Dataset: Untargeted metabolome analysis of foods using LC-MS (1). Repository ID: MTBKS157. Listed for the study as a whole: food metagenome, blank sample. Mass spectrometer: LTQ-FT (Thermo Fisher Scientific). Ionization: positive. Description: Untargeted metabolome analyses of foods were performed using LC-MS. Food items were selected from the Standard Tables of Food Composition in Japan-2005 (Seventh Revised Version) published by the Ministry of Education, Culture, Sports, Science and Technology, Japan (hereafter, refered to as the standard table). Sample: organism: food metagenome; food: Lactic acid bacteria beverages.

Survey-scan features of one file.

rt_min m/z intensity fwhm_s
15.22 789.146 3.7e4 36
15.22 552.408 3.5e4 12
15.22 424.932 2.9e4 12
15.22 394.581 2.9e4 14
15.22 452.128 2.7e4 35
15.24 163.060 3.5e4 19
15.24 237.097 3.1e4 57
15.27 371.102 2.6e4 18
15.30 204.086 6.9e4 58
15.30 613.807 4.8e4 19
15.30 289.092 4.7e4 18
15.30 235.081 1.6e4 89
15.30 469.154 1.5e4 32
15.33 690.517 4.8e4 9
15.33 613.795 4.8e4 12
15.33 265.092 2.3e4 50
15.33 327.117 1.5e4 18
15.36 704.211 3.5e4 80
15.36 261.097 2.4e4 46
15.36 460.347 2.0e4 52
15.39 789.124 3.0e4 7
15.39 703.268 2.6e4 37
15.39 460.114 2.4e4 25
15.42 247.081 1.9e4 92
15.42 325.107 1.7e4 36
15.42 235.081 1.5e4 25
15.45 690.488 5.6e4 9
15.45 613.770 5.1e4 12
15.45 279.107 2.7e4 38
15.45 460.332 2.4e4 20
15.45 1104.756 1.9e4 12
15.45 502.178 1.8e4 14
15.45 368.267 1.7e4 13
15.48 690.497 5.0e4 11
15.51 163.060 3.7e4 21
15.51 802.444 1.7e4 80
15.51 667.228 1.7e4 88
15.51 223.081 1.6e4 72
15.54 307.102 6.5e4 14
15.54 1153.384 5.3e4 47
15.54 243.086 2.1e4 30
15.54 223.117 2.1e4 81
15.57 690.522 4.8e4 47
15.57 295.102 2.2e4 16
15.60 1381.004 2.7e4 16
15.63 690.509 4.9e4 22
15.63 738.148 3.9e4 47
15.63 414.045 3.2e4 40
15.63 424.935 2.8e4 25
15.63 394.584 2.7e4 23
15.63 1104.799 2.1e4 38
15.63 371.102 1.9e4 24
15.63 379.088 1.5e4 9
15.66 326.116 6.4e4 70
15.66 789.147 3.5e4 16
15.66 361.153 2.8e4 27
15.66 247.081 1.8e4 26
15.66 382.082 1.7e4 22
15.66 235.081 1.6e4 51
15.69 613.805 4.3e4 13
15.69 424.945 2.7e4 22
15.69 460.354 1.8e4 40
15.69 505.175 1.7e4 40
15.69 541.642 1.5e4 20
15.75 613.814 2.9e4 7
15.75 789.185 2.2e4 9
15.75 552.434 2.2e4 11
15.75 1154.387 2.1e4 52
15.75 460.114 2.0e4 13
15.75 883.252 1.9e4 53
15.75 474.217 1.8e4 25
15.75 295.102 1.6e4 22
15.75 258.110 1.5e4 28
15.78 243.086 2.2e4 36
15.78 217.070 1.8e4 42
15.78 1104.816 1.8e4 22
15.81 385.091 2.6e4 22
15.81 379.088 1.9e4 22
15.84 452.128 2.4e4 9
15.87 690.497 3.6e4 15
15.87 613.779 3.0e4 13
15.87 789.138 2.5e4 8
15.87 265.092 1.8e4 15
15.91 343.123 5.6e4 24
15.91 361.153 3.2e4 72
15.94 875.269 1.6e4 53
15.97 163.060 2.9e4 48
16.00 613.796 4.3e4 36
16.00 789.159 3.4e4 40
16.00 552.419 2.7e4 22
16.00 394.588 2.3e4 26
16.00 424.940 2.2e4 27
16.00 502.198 2.1e4 54
16.06 452.128 2.0e4 13
16.09 289.091 3.2e4 16
16.12 460.114 1.7e4 29
16.12 712.699 1.7e4 20
16.18 703.268 2.1e4 159
16.18 613.818 1.7e4 9
16.18 379.088 1.5e4 14
16.21 613.803 3.2e4 22
16.21 783.214 2.1e4 44
16.21 424.945 1.8e4 14
16.21 382.082 1.5e4 35
16.24 789.168 2.8e4 9
16.24 552.425 2.5e4 20
16.24 145.049 1.7e4 22
16.24 920.683 1.6e4 27
16.24 243.086 1.5e4 13
16.24 502.205 1.5e4 35
16.30 289.091 2.9e4 20
16.30 1315.436 1.7e4 46
16.33 394.582 2.1e4 22
16.33 1380.958 2.1e4 11
16.36 414.045 4.3e4 38
16.36 690.497 3.8e4 16
16.36 613.778 3.7e4 16
16.36 365.105 3.4e4 124
16.36 789.140 2.9e4 17
16.36 552.405 2.6e4 22
16.36 424.930 2.0e4 13
16.36 460.339 1.6e4 18
16.36 920.661 1.6e4 19
16.40 613.787 3.9e4 20
16.40 690.510 3.7e4 26
16.40 502.192 1.4e4 22
16.45 883.254 1.5e4 40
16.48 690.529 2.7e4 9
16.48 163.060 2.5e4 42
16.48 613.807 2.4e4 13
16.51 690.519 3.1e4 9
16.54 789.152 2.8e4 34
16.54 552.413 2.7e4 26
16.58 223.117 1.9e4 52
16.61 289.091 2.4e4 13
16.64 613.793 3.3e4 15
16.64 394.586 1.7e4 24
16.67 204.086 3.8e4 34
16.67 613.772 2.0e4 10
16.67 145.049 1.7e4 19
16.67 547.144 1.7e4 121
16.70 783.214 1.6e4 17
16.73 613.811 2.4e4 17
16.73 522.202 1.7e4 32
16.80 163.060 2.6e4 44
16.80 460.114 1.9e4 8
16.86 613.800 2.9e4 19
16.86 307.102 2.7e4 48
16.86 289.091 2.2e4 23
16.86 424.941 1.7e4 21
16.89 690.521 3.1e4 21
16.89 385.091 2.2e4 28
16.89 552.421 1.9e4 23
16.89 1380.997 1.7e4 21
16.89 237.097 1.7e4 67
16.89 394.590 1.6e4 11
16.92 613.774 2.4e4 11
16.95 789.165 2.2e4 11
17.07 789.175 1.9e4 9
17.07 552.430 1.8e4 17
17.07 1381.026 1.6e4 13
17.14 690.541 2.8e4 15
17.14 613.817 2.7e4 15
17.14 789.186 2.1e4 13
17.14 552.438 1.9e4 13
17.17 394.604 1.7e4 15
17.17 424.954 1.5e4 15
17.20 163.060 2.4e4 36
17.20 883.254 1.7e4 38
17.20 379.088 1.4e4 35
17.26 163.060 1.8e4 11
17.29 613.784 2.8e4 19
17.29 783.214 1.7e4 61
17.29 394.579 1.5e4 13
17.32 204.086 4.3e4 35
17.32 690.495 2.9e4 7
17.32 789.138 2.0e4 11
17.45 690.521 3.0e4 31
17.45 613.797 3.0e4 26
17.45 552.416 2.0e4 28
17.45 394.587 1.7e4 37
17.45 424.940 1.6e4 35
17.45 1380.989 1.6e4 31
17.48 690.508 2.3e4 26
17.51 223.117 1.6e4 20
17.54 163.059 2.4e4 20
17.60 343.123 4.3e4 75
17.67 204.086 4.0e4 17
17.73 552.421 1.8e4 35
17.79 613.814 2.6e4 11
17.79 307.102 2.0e4 45
17.79 289.091 1.9e4 28
17.79 789.183 1.7e4 11
17.82 613.802 2.9e4 26
17.82 394.595 1.6e4 17
17.82 487.165 1.5e4 69
17.85 690.536 2.6e4 15
17.85 552.429 1.9e4 11
17.88 789.162 2.2e4 39
17.91 361.153 2.1e4 52
17.91 365.105 1.8e4 17
17.94 552.410 1.6e4 28
17.98 690.498 2.5e4 11
17.98 789.140 2.0e4 11
17.98 223.117 1.9e4 24
17.98 522.202 1.8e4 91
18.01 385.092 2.1e4 60
18.04 365.105 1.5e4 26
18.07 613.803 2.3e4 33
18.07 163.059 1.5e4 15
18.10 289.091 1.8e4 20
18.19 204.086 3.5e4 17
18.19 690.497 2.8e4 15
18.19 613.778 2.6e4 17
18.19 789.137 1.9e4 15
18.19 394.577 1.5e4 17
18.19 1380.946 1.5e4 15
18.19 424.927 1.4e4 19
18.22 385.092 1.5e4 35
18.25 552.401 1.7e4 15
18.29 163.060 2.5e4 35
18.29 163.059 1.6e4 13
18.32 307.102 1.8e4 12
18.35 163.059 2.8e4 26
18.35 789.168 1.9e4 15
18.38 204.086 3.6e4 32
18.38 289.091 1.7e4 13
18.38 508.224 1.6e4 17
18.44 361.153 1.8e4 29
18.50 343.123 3.1e4 35
18.50 1380.973 1.5e4 9
18.56 613.777 2.5e4 13
18.56 789.135 2.1e4 13
18.56 552.398 1.9e4 11
18.59 541.140 3.9e4 15
18.59 712.198 3.7e4 16
18.59 379.088 3.4e4 9
18.59 883.255 2.2e4 8
18.59 370.082 1.9e4 8
18.59 223.116 1.7e4 44
18.62 690.479 3.4e4 13
18.62 460.114 3.3e4 8
18.62 381.079 2.7e4 5
18.62 396.034 2.5e4 11
18.62 558.087 2.2e4 9
18.62 552.385 1.9e4 6
18.62 424.915 1.8e4 15
18.65 223.117 2.7e4 38
18.65 275.008 2.3e4 5
18.68 426.009 6.7e4 7
18.68 492.174 5.1e4 7
18.68 930.175 4.2e4 9
18.68 607.080 2.7e4 11
18.68 424.936 2.0e4 35
18.68 394.581 1.9e4 31
18.71 619.043 3.7e4 5
18.71 1348.911 2.4e4 21
18.71 409.019 1.9e4 7
18.71 342.139 1.6e4 7
18.71 811.271 1.6e4 9
18.74 456.153 5.8e4 10
18.74 204.087 5.5e4 20
18.74 1120.606 4.8e4 18
18.74 690.511 4.7e4 33
18.74 1124.107 4.6e4 18
18.74 613.792 4.4e4 28
18.74 1135.376 4.4e4 5
18.74 1127.629 4.2e4 18
18.74 1122.354 4.1e4 16
18.74 789.151 3.9e4 16
18.74 677.018 3.8e4 12
18.74 513.761 3.5e4 10
18.74 615.789 3.1e4 16
18.74 1125.866 3.1e4 21
18.74 483.070 3.0e4 17
18.74 307.102 3.0e4 27
18.74 289.091 2.9e4 15
18.74 552.406 2.9e4 12
18.74 519.709 2.6e4 16
18.74 442.567 2.6e4 7
18.74 517.343 2.6e4 14
18.74 520.461 2.5e4 14
18.74 424.931 2.5e4 16
18.74 518.461 2.2e4 19
18.74 1353.988 2.1e4 19
18.74 439.155 2.1e4 10
18.74 518.710 2.0e4 12
18.74 394.585 2.0e4 10
18.74 460.342 1.9e4 12
18.74 502.191 1.8e4 14
18.74 481.776 1.8e4 19
18.74 450.503 1.7e4 23
18.74 518.088 1.6e4 15
18.74 963.528 1.6e4 20
18.74 1118.865 1.5e4 24
18.74 837.208 1.5e4 19
18.74 483.719 1.5e4 23
18.74 563.537 1.5e4 19
18.74 422.794 1.5e4 12
18.77 964.820 7.1e4 16
18.77 506.267 5.5e4 7
18.77 959.674 5.5e4 17
18.77 690.533 5.3e4 17
18.77 967.414 4.9e4 16
18.77 425.491 4.0e4 5
18.77 551.172 3.9e4 5
18.77 394.596 3.6e4 14
18.77 424.948 3.4e4 12
18.77 552.428 3.2e4 17
18.77 465.754 3.1e4 9
18.77 674.480 3.0e4 21
18.77 352.160 3.0e4 7
18.77 518.835 2.7e4 16
18.77 502.212 2.6e4 7
18.77 966.115 2.5e4 12
18.77 671.961 2.5e4 12
18.77 1343.874 2.4e4 12
18.77 690.545 2.3e4 12
18.77 546.781 2.2e4 5
18.77 613.825 2.0e4 18
18.77 561.631 1.9e4 18
18.77 552.438 1.7e4 13
18.77 368.292 1.7e4 10
18.77 494.234 1.7e4 5
18.77 670.708 1.7e4 12
18.77 611.949 1.5e4 16
18.77 516.724 1.5e4 14
18.77 261.097 1.5e4 10
18.80 613.800 5.5e4 14
18.80 789.165 4.0e4 14
18.80 635.179 3.4e4 9
18.80 466.005 3.3e4 7
18.80 345.058 3.2e4 12
18.80 651.152 2.8e4 9
18.80 506.186 1.8e4 12
18.83 666.244 3.1e4 15
18.88 182.081 2.2e4 10
18.88 326.116 2.0e4 14
18.91 385.160 3.3e4 12
18.91 182.080 2.4e4 6
18.91 182.081 2.0e4 8
18.91 362.144 1.5e4 10
18.91 686.249 1.5e4 12
18.94 335.180 1.5e4 7
19.02 312.165 4.4e4 12
19.02 335.181 2.1e4 7
19.02 474.208 1.6e4 16
19.14 343.123 2.1e4 14
19.17 613.825 2.1e4 7
19.17 423.196 1.5e4 10
19.17 789.193 1.5e4 15
19.20 690.548 2.2e4 10
19.20 608.265 1.5e4 10
19.22 702.265 3.4e4 53
19.22 613.816 2.0e4 16
19.30 343.123 1.8e4 11
19.30 163.059 1.5e4 31
19.33 456.207 2.8e4 18
19.33 690.533 2.5e4 13
19.33 711.355 2.3e4 11
19.35 429.197 4.2e4 27
19.38 549.302 4.9e4 11
19.38 576.097 4.3e4 13
19.38 414.045 4.2e4 13
19.38 613.794 2.6e4 13
19.38 204.086 2.1e4 6
19.38 738.149 2.0e4 14
19.41 789.153 1.9e4 15
19.41 275.155 1.8e4 9
19.41 552.416 1.7e4 9
19.41 394.584 1.5e4 28
19.43 398.203 7.1e4 14
19.46 204.087 2.6e4 40
19.46 613.778 2.1e4 20
19.46 690.500 2.1e4 6
19.46 789.138 1.6e4 9
19.49 343.123 1.5e4 17
19.51 690.484 2.4e4 17
19.51 613.767 2.4e4 8
19.51 204.086 1.9e4 32
19.51 552.391 1.6e4 10
19.54 690.510 2.6e4 24
19.54 381.079 2.1e4 43
19.57 613.787 2.0e4 20
19.57 163.060 1.5e4 46
19.66 414.045 4.0e4 9
19.66 690.524 2.5e4 29
19.69 690.493 1.5e4 10
19.74 635.287 4.4e4 15
19.83 254.161 3.3e4 15
19.83 552.423 1.6e4 27
19.86 690.510 2.4e4 28
19.86 613.789 2.3e4 19
19.91 351.176 6.7e4 15
19.91 522.378 1.9e4 28
19.91 420.186 1.6e4 31
19.94 312.165 4.8e4 22
19.94 789.166 1.7e4 51
19.97 438.196 6.4e4 24
19.97 564.227 1.9e4 24
